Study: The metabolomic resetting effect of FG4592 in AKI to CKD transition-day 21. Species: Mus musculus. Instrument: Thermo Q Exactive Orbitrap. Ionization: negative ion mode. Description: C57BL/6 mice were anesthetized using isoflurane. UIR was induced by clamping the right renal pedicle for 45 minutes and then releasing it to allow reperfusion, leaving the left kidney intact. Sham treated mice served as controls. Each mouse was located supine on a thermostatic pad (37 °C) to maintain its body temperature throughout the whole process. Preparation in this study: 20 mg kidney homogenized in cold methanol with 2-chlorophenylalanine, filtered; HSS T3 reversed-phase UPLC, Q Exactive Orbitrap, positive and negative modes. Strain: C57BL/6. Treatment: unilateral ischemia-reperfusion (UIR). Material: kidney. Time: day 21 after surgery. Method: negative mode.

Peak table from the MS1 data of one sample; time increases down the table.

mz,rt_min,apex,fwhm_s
145.049,0.75,1.2e5,14
148.060,0.75,9.3e4,44
235.953,0.75,7.2e4,29
87.007,0.75,3.7e5,7
208.934,0.75,3.3e5,30
215.009,0.76,4.7e5,53
122.023,0.76,4.1e5,15
351.860,0.76,7.6e4,29
163.014,0.76,3.9e4,31
123.019,0.76,3.9e4,35
134.046,0.77,5.1e5,3
160.039,0.77,6.5e4,41
87.007,0.78,3.8e5,1
352.858,0.78,4.5e4,27
130.050,0.78,2.3e5,2
118.050,0.78,2.1e5,5
133.049,0.78,7.0e4,40
232.924,0.78,5.7e4,27
167.034,0.78,4.8e4,31
130.086,0.79,6.5e5,2
137.023,0.79,3.5e5,4
117.018,0.79,3.0e5,5
125.034,0.79,2.3e5,3
172.957,0.79,2.1e5,33
171.946,0.79,3.8e4,30
118.925,0.79,7.6e4,32
88.002,0.79,4.3e4,38
209.934,0.79,3.9e4,27
122.023,0.80,4.7e5,3
186.113,0.81,5.3e4,40
112.984,0.81,4.6e5,3
129.054,0.81,1.5e5,8
147.065,0.81,4.9e4,40
127.014,0.81,2.1e5,2
288.909,0.81,4.2e4,24
123.027,0.81,3.4e4,41
168.066,0.81,3.4e4,32
125.034,0.82,2.2e5,2
285.077,0.82,1.2e5,45
172.097,0.82,1.1e5,45
140.034,0.82,8.5e4,48
134.046,0.82,4.9e5,5
218.963,0.84,4.3e4,27
127.014,0.84,2.0e5,2
137.023,0.84,3.3e5,10
154.946,0.84,5.7e4,24
142.050,0.85,3.0e5,2
117.054,0.85,5.5e4,41
129.054,0.85,1.4e5,2
173.081,0.85,6.2e4,44
116.034,0.86,2.5e5,20
194.914,0.86,5.6e4,4
151.025,0.87,2.2e5,4
313.931,0.87,5.0e4,23
87.007,0.87,3.9e5,10
117.018,0.87,2.5e5,3
134.046,0.88,4.5e5,3
112.984,0.88,4.1e5,3
144.065,0.88,2.4e5,2
130.086,0.88,5.9e5,1
130.086,0.91,6.0e5,6
127.014,0.92,2.0e5,3
274.881,0.92,1.5e5,33
194.914,0.92,5.9e4,13
134.046,0.94,4.4e5,6
125.034,0.94,2.0e5,8
144.065,0.95,2.2e5,4
151.025,0.95,2.1e5,5
312.095,0.96,8.8e4,46
112.984,0.97,4.3e5,7
87.007,0.97,4.1e5,13
194.896,0.98,5.8e4,12
273.891,1.00,7.0e4,13
134.046,1.01,4.0e5,6
135.893,1.01,1.8e5,10
130.050,1.02,2.1e5,7
196.903,1.05,4.0e5,33
130.086,1.06,5.4e5,9
216.853,1.06,2.5e5,19
117.018,1.06,2.4e5,4
194.897,1.06,6.2e4,13
217.853,1.06,6.8e4,12
125.034,1.08,1.8e5,22
240.051,1.08,1.5e5,4
175.060,1.08,3.7e4,36
404.095,1.08,8.4e4,4
424.037,1.08,7.6e4,4
342.045,1.08,6.8e4,4
502.015,1.08,4.6e4,2
501.014,1.08,3.5e4,3
214.859,1.08,3.5e4,5
382.987,1.09,1.1e5,4
417.994,1.09,6.0e4,3
363.069,1.09,5.2e4,3
345.058,1.09,4.6e4,3
286.057,1.09,3.4e4,2
294.831,1.09,1.9e5,8
233.030,1.09,7.2e4,4
316.890,1.09,6.0e4,14
261.025,1.09,3.7e4,2
